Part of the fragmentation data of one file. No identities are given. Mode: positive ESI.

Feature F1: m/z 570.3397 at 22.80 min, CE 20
      Peak m/z  Rel. Int. [%]
        58.065              6
        59.073             11
        89.059              2
       104.107             19
       126.022              3
       133.086              2
       184.073            100
       185.077              2
       227.200              7
       239.092             15
       299.112             11
       312.121              4
       371.227              3
       383.207              3
       394.263              3
       412.210              5
       570.343              2

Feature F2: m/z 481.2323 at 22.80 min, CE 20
      Peak m/z  Rel. Int. [%]
       104.106              1
       146.981              5
       184.073              6
       335.258              1
       339.290              1
       357.240              1
       437.206              1
       481.232            100

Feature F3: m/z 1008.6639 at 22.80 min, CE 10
      Peak m/z  Rel. Int. [%]
       104.103              3
       178.227              1
       502.326             16
       503.327              3
       540.303              2
       780.549             37
       781.553              8
      1008.663            100

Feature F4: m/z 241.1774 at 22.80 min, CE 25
      Peak m/z  Rel. Int. [%]
        86.096              3
        89.060              2
        90.063              1
       114.971              2
       115.979              1
       118.920              1
       125.000              2
       131.974              2
       136.931              3
       149.984              1
       154.942              4
       159.969              2
       172.952              7
       176.971              1
       177.958              2
       177.980              3
       181.026              2
       190.963              4
       195.968              3
       200.995              1
       213.979              1
       241.177            100

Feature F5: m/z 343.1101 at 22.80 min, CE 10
      Peak m/z  Rel. Int. [%]
       258.093              8
       279.067             13
       302.083             29
       303.087              3
       303.148              2
       320.094            100
       321.097              9
       327.201             19
       338.105              3
       343.110             19

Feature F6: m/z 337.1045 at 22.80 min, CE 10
      Peak m/z  Rel. Int. [%]
       336.262              1
       337.105            100
       337.126              1
       337.235              3
       337.273              1

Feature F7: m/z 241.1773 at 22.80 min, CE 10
      Peak m/z  Rel. Int. [%]
       159.969              1
       172.952              1
       177.958              1
       177.980              1
       195.968              1
       200.995              1
       218.984              1
       241.177            100

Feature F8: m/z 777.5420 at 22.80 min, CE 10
      Peak m/z  Rel. Int. [%]
       478.327              1
       502.327              1
       649.421              1
       777.540            100

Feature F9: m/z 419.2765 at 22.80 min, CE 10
      Peak m/z  Rel. Int. [%]
        71.085              1
       419.277            100

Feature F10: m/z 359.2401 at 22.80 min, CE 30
      Peak m/z  Rel. Int. [%]
       359.241            100

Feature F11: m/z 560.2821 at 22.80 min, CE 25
      Peak m/z  Rel. Int. [%]
        89.060              6
       104.107             31
       122.027              7
       133.086              7
       153.999            100
       177.033              4
       177.999             74
       184.073             12
       195.026             13
       223.020             67
       235.021              6
       298.052             28
       304.263             20
       305.267              4
       332.258             77
       333.262             17
       364.230              9
       366.246              6
       389.280              4
       485.250             11
       486.253              5
       560.285              5

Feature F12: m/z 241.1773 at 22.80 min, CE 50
      Peak m/z  Rel. Int. [%]
        55.054              9
        55.934             11
        56.965             14
        57.070              7
        58.065              6
        60.044              6
        67.054              6
        71.073              6
        86.096             19
        91.054              7
        98.984             12
       106.065             19
       115.979              8
       118.920             13
       125.000             31
       131.974             29
       136.931             28
       149.985             20
       154.941             39
       172.952            100
       190.963             50
       195.968             14

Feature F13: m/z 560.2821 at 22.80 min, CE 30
      Peak m/z  Rel. Int. [%]
        81.070              6
        86.096              8
        89.060              6
        95.086              7
       104.107             29
       109.101              5
       122.027             17
       130.050              8
       136.973              7
       153.999             74
       177.033             11
       177.999            100
       184.073             17
       195.026             23
       223.020             49
       235.020              9
       298.052             23
       304.263             20
       332.258             48
       333.261              9
       364.230              6
       366.246              6

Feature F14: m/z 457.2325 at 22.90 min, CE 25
      Peak m/z  Rel. Int. [%]
       104.107              1
       133.086              1
       146.982             32
       176.992              1
       184.073              2
       311.258             13
       312.261              2
       315.180              1
       333.240              1
       413.206              3
       457.233            100

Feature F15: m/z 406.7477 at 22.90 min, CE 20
      Peak m/z  Rel. Int. [%]
       184.072              3
       329.177             10
       333.171              3
       334.171              6
       335.166            100
       336.169             18
       337.169              2
       347.187              3
       376.193              8
       385.279              3

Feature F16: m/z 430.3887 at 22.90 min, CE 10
      Peak m/z  Rel. Int. [%]
       311.294              1
       430.389            100

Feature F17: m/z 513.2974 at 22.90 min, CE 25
      Peak m/z  Rel. Int. [%]
        86.096              4
       104.107            100
       311.258              2
       468.362              6
       476.313              7
       483.761             10
       513.298             30

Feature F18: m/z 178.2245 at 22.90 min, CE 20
      Peak m/z  Rel. Int. [%]
        55.934              8
        57.033              3
        95.085              4
        96.961              5
       107.085              3
       109.969              7
       111.968              4
       114.971            100
       119.085              7
       121.101              4
       127.980             20
       129.979              3
       132.959              6
       133.101              3
       137.964              4
       137.988             27
       145.990             16
       150.996              3
       154.942              6
       155.000              5
       155.975             42
       172.952             26

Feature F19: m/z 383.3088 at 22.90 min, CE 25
      Peak m/z  Rel. Int. [%]
        57.070              1
        69.045              1
        81.070              1
        89.060              1
        95.085              1
       103.039              1
       104.107              1
       133.086              1
       184.073              3
       336.895              1
       337.834              1
       343.194              2
       383.309            100

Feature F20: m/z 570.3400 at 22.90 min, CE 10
      Peak m/z  Rel. Int. [%]
        58.064              2
        59.072              3
       104.106             12
       184.073             31
       185.076              1
       239.091              2
       299.112              7
       312.120              1
       383.207              5
       396.215              1
       411.202              3
       411.237              9
       412.209              6
       412.242              1
       428.204              2
       439.232              2
       439.269              2
       440.240              5
       456.235              2
       468.272              1
       524.334              1
       570.340            100

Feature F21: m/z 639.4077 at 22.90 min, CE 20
      Peak m/z  Rel. Int. [%]
       104.107              2
       133.085              1
       152.070              1
       184.073              5
       188.091              1
       220.037              1
       337.274              2
       556.303              2
       639.407            100

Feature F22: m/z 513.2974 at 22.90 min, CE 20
      Peak m/z  Rel. Int. [%]
        86.096              2
       104.107             90
       105.110              4
       184.073              5
       468.361              4
       476.313              5
       483.761              9
       484.263              4
       513.297            100

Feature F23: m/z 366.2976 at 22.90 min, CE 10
      Peak m/z  Rel. Int. [%]
       168.066              1
       366.298            100

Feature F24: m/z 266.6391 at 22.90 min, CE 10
      Peak m/z  Rel. Int. [%]
       104.107             69
       149.059              3
       169.045            100
       178.051             25
       184.073             11
       225.185              7
       239.148              3
       240.100             48
       243.922             36
       249.185             28
       249.222              6
       258.135              6
       261.932             16

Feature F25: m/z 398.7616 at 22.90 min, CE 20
      Peak m/z  Rel. Int. [%]
        86.095              2
       184.072              5
       313.205              4
       319.194             61
       320.198              9
       337.205            100
       338.208             16
       360.221             40
       361.224              7
       398.762             10

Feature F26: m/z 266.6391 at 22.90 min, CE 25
      Peak m/z  Rel. Int. [%]
        56.964             12
        69.069             12
        81.069              8
        83.085             10
        86.096             11
        95.085             11
        97.101              7
       104.107             41
       112.991             10
       131.001              9
       150.037              9
       158.039             13
       167.044             15
       169.045            100
       178.051             34
       184.073             38
       202.895             15
       210.968              7
       220.906             24
       225.043              7
       240.100             23
       254.995              7

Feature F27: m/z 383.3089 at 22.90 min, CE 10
      Peak m/z  Rel. Int. [%]
       184.073              1
       303.120              1
       343.193              1
       359.910              1
       383.309            100

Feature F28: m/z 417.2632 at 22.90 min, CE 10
      Peak m/z  Rel. Int. [%]
       155.010              2
       181.025              1
       184.073              1
       245.226              1
       263.237              4
       264.240              1
       335.168              2
       336.220              1
       353.163              1
       417.264            100

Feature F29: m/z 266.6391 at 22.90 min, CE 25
      Peak m/z  Rel. Int. [%]
        55.054             11
        56.965             23
        57.070             10
        67.054             11
        69.070             24
        81.070             17
        83.086             17
        86.096             24
        95.086             17
        97.101             10
       104.107             81
       112.991             17
       131.001             24
       149.012             10
       158.039             43
       169.045             89
       178.051             11
       184.073            100
       210.968             20
       224.105             10
       228.979             13
       240.100             48

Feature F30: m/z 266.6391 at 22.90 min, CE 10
      Peak m/z  Rel. Int. [%]
        57.070             19
        71.086             17
        81.070             22
        83.086             20
        95.086             30
        97.101             25
       104.107             34
       109.101             27
       111.117             17
       123.117             21
       149.060             85
       207.174             24
       221.226             18
       225.103             24
       225.185             39
       231.211             42
       234.108             72
       240.100             38
       243.090             55
       249.185             51
       249.221            100
       261.101             25

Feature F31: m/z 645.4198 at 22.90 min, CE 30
      Peak m/z  Rel. Int. [%]
        86.094             16
        89.058              6
       104.105            100
       105.108              4
       133.084              6
       177.110              3
       184.072              8
       358.171              8
       447.181              6
       473.197              5
       476.243              5
       476.312              4
       478.328             26
       479.332              5
       502.328             32
       503.332              7
       505.300              3
       517.299              8
       517.801              4
       532.270              6
       575.503              7
       645.419              5

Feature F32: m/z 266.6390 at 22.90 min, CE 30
      Peak m/z  Rel. Int. [%]
        55.054             10
        56.965             22
        57.070              7
        67.054              8
        69.070             19
        81.070             13
        83.086             12
        86.096             27
        95.086             13
       104.107             60
       112.991             23
       125.000              7
       131.001             33
       149.012             15
       150.037              8
       158.039             18
       169.045             40
       184.073            100
       198.968              9
       210.968             18
       228.978             11
       240.100             16

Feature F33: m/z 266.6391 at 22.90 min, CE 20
      Peak m/z  Rel. Int. [%]
        56.965              9
        57.070              7
        69.070             14
        81.070             11
        83.086             12
        86.096             12
        95.086             14
        97.101              8
       104.107             74
       109.101              7
       121.101              7
       131.001              7
       149.034             10
       158.039             46
       167.044              7
       169.045            100
       178.051             12
       184.073             59
       210.968              9
       224.105              7
       240.100             81
       258.136             22

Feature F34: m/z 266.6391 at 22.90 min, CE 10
      Peak m/z  Rel. Int. [%]
        57.070              4
        81.070              5
        95.085              9
        97.101              5
       104.107             88
       109.101              6
       158.039             13
       169.045             29
       184.073             20
       225.042              5
       225.911              6
       240.100            100
       243.922             13
       249.185             28
       258.135             20

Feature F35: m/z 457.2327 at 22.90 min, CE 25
      Peak m/z  Rel. Int. [%]
       146.982             36
       176.992              1
       184.074              1
       311.258             18
       312.262              2
       333.240              1
       413.207              3
       457.233            100

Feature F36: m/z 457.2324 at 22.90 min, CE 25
      Peak m/z  Rel. Int. [%]
       146.982             36
       176.992              1
       311.258             16
       312.261              2
       333.240              1
       413.206              3
       457.233            100

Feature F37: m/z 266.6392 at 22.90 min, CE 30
      Peak m/z  Rel. Int. [%]
        56.964             31
        57.069             21
        67.053             18
        69.069             43
        81.069             33
        83.085             29
        86.096             18
        95.085             35
        97.100             19
       104.106             60
       109.101             23
       112.990             21
       131.001             33
       149.012             17
       150.037             25
       169.045             86
       178.051             17
       184.073            100
       220.906             30
       225.043             42
       225.127             20
       227.040             26

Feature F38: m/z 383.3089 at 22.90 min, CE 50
      Peak m/z  Rel. Int. [%]
        55.054              2
        57.070              5
        62.990              3
        69.045            100
        69.070              2
        71.086              2
        81.000              5
        81.070              3
        86.096              3
        95.016              3
        96.995              6
       119.052              3
       184.073              2
       383.309              5

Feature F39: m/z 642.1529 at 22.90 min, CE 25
      Peak m/z  Rel. Int. [%]
        86.096              1
       104.107              2
       184.073              4
       305.980              2
       337.274              1
       338.277              2
       539.296              1
       557.307              1
       613.149              1
       614.156              1
       642.153            100

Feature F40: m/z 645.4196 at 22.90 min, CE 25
      Peak m/z  Rel. Int. [%]
        86.094              8
        89.058              4
       104.105            100
       105.108              4
       133.084              5
       358.171             13
       473.197              5
       476.312              4
       478.328             27
       479.332              6
       487.763              3
       502.328             30
       503.332              6
       505.299              7
       505.801              3
       517.299             21
       517.801              9
       532.270              5
       575.503              9
       576.506              3
       615.883              4
       645.420             53

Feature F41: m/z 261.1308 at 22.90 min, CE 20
      Peak m/z  Rel. Int. [%]
       261.131            100
       261.220              1

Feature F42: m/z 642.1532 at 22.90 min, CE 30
      Peak m/z  Rel. Int. [%]
        86.097              2
       104.107              4
       184.073              5
       188.092              1
       203.008              1
       262.082              1
       305.980              5
       337.273              1
       338.277              2
       539.147              1
       539.295              1
       569.124              1
       570.131              1
       583.140              3
       584.145              1
       613.151              5
       614.156              2
       615.165              1
       642.153            100

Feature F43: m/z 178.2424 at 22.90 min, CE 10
      Peak m/z  Rel. Int. [%]
        81.070             11
        95.085             15
        96.961              8
       109.101              5
       114.971             19
       119.085              7
       121.101             12
       127.980              6
       133.101              8
       135.117              9
       136.931              5
       137.082              9
       137.096              7
       137.964             79
       137.988             75
       150.091              5
       154.942             26
       155.000              5
       155.975            100
       161.096              5
       161.132             32
       172.952             57

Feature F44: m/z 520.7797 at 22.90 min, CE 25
      Peak m/z  Rel. Int. [%]
        86.096              3
       104.107            100
       105.110              5
       184.073             34
       224.105              8
       240.100             11
       248.049              3
       273.006              3
       311.258             11
       312.261              2
       365.654             14
       366.155              4
       385.670             10
       386.172              2
       390.988              6
       476.314             62
       477.317             15
       491.209              6
       492.215              8
       494.324              7
       502.259              2
       502.327              3

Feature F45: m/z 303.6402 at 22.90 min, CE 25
      Peak m/z  Rel. Int. [%]
        55.054              5
        67.054              5
        69.070             10
        81.070              7
        83.086              7
        86.096              7
        95.086              9
       104.107              5
       109.101              4
       121.101              6
       158.024             17
       184.073             23
       208.883             38
       226.894            100
       231.899              7
       237.908              6
       240.100             18
       249.909             13
       257.876             12
       273.006              7
       280.055              7
       280.868             20

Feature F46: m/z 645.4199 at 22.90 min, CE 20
      Peak m/z  Rel. Int. [%]
        86.094              2
       104.105             36
       105.108              1
       133.084              1
       358.171              5
       358.673              1
       459.279              2
       478.328              8
       479.331              2
       502.328              7
       503.332              1
       505.299              3
       505.801              1
       517.299             11
       517.801              5
       518.303              1
       532.270              1
       575.503              3
       576.507              1
       615.883              3
       616.385              2
       645.420            100

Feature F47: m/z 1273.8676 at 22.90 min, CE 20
      Peak m/z  Rel. Int. [%]
        86.097             21
       104.108            100
       105.111              2
       146.982              5
       184.074              8
       198.089              3
       457.233             15
       494.325              3
       508.340              3
       516.306             70
       517.310              8
       597.486              5
       721.479              7
       780.552             33
       781.555              7

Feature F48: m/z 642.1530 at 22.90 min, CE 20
      Peak m/z  Rel. Int. [%]
       104.107              1
       184.073              3
       305.980              1
       337.273              1
       338.277              1
       557.306              2
       642.153            100

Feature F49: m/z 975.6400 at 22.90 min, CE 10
      Peak m/z  Rel. Int. [%]
       104.102             15
       184.069              2
       482.322              7
       494.321              8
       504.303              3
       516.303              4
       585.420              3
       780.552              3
       781.558              1
       975.640            100

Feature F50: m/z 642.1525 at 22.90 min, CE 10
      Peak m/z  Rel. Int. [%]
       557.307              1
       623.339              1
       642.153            100

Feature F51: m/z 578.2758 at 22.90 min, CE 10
      Peak m/z  Rel. Int. [%]
       104.105              4
       337.273              2
       532.269              1
       561.282              1
       578.276            100

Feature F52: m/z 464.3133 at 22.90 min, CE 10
      Peak m/z  Rel. Int. [%]
       104.107              1
       184.073              4
       464.313            100

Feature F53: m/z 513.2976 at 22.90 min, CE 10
      Peak m/z  Rel. Int. [%]
       104.107              4
       184.073              5
       185.077              3
       186.078              2
       415.305              2
       468.362             48
       469.364             15
       513.299            100

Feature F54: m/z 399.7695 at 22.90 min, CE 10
      Peak m/z  Rel. Int. [%]
       184.073              3
       319.194              7
       320.197              3
       321.210             49
       322.213              8
       337.204              3
       339.221             36
       340.224              5
       362.236              4
       381.173              1
       399.769            100

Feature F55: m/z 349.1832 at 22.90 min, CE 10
      Peak m/z  Rel. Int. [%]
       331.227              1
       349.183            100

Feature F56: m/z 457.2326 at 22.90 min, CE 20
      Peak m/z  Rel. Int. [%]
       146.982              9
       184.073              1
       311.258              3
       315.180              1
       413.207              1
       457.233            100

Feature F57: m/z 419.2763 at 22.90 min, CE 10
      Peak m/z  Rel. Int. [%]
       155.009              1
       265.252              1
       319.194              3
       335.167              1
       337.204              3
       398.761             35
       399.263             15
       399.766              3
       419.277            100

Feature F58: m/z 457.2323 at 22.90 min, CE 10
      Peak m/z  Rel. Int. [%]
       441.321              1
       457.232            100

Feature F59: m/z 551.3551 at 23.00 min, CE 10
      Peak m/z  Rel. Int. [%]
       550.491              1
       551.355            100

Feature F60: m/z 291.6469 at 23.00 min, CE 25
      Peak m/z  Rel. Int. [%]
        67.054              6
        69.069              4
        81.069              7
        86.096             26
        91.054              5
        93.069              6
        95.085              9
       104.107             43
       109.101              5
       119.085              5
       124.999              8
       158.039              7
       169.045             24
       181.026             15
       184.073             57
       210.968              5
       240.099            100
       241.103              7
       253.105              7
       255.130              7
       273.185              6
       283.143             10

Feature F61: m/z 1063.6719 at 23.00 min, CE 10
      Peak m/z  Rel. Int. [%]
       104.107              4
       184.073             53
       520.340            100
       521.343              9
       534.356              3
       544.340             79
       545.343              7
      1063.672             54

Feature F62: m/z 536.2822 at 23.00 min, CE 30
      Peak m/z  Rel. Int. [%]
        76.022              5
        86.096              6
       104.107             18
       122.027             14
       130.050              8
       136.973              6
       153.999             62
       177.033             10
       177.999             72
       184.073             27
       195.026             18
       223.020             36
       235.020              7
       256.263              5
       264.268              4
       298.052             16
       308.258            100
       309.262             13
       312.235              6
       342.246              5
       415.262              5
       480.217              4

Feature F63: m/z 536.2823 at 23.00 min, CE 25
      Peak m/z  Rel. Int. [%]
        89.060              4
       104.107             16
       122.027              5
       130.050              4
       136.973              4
       153.999             90
       177.033              6
       177.999             60
       184.073             26
       195.026             10
       223.020             52
       235.020              5
       256.264              3
       298.052             22
       308.258            100
       309.262             12
       312.236              4
       342.246              4
       358.241              4
       365.280              4
       415.263              9
       461.250             10

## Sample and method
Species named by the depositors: Homo sapiens
Data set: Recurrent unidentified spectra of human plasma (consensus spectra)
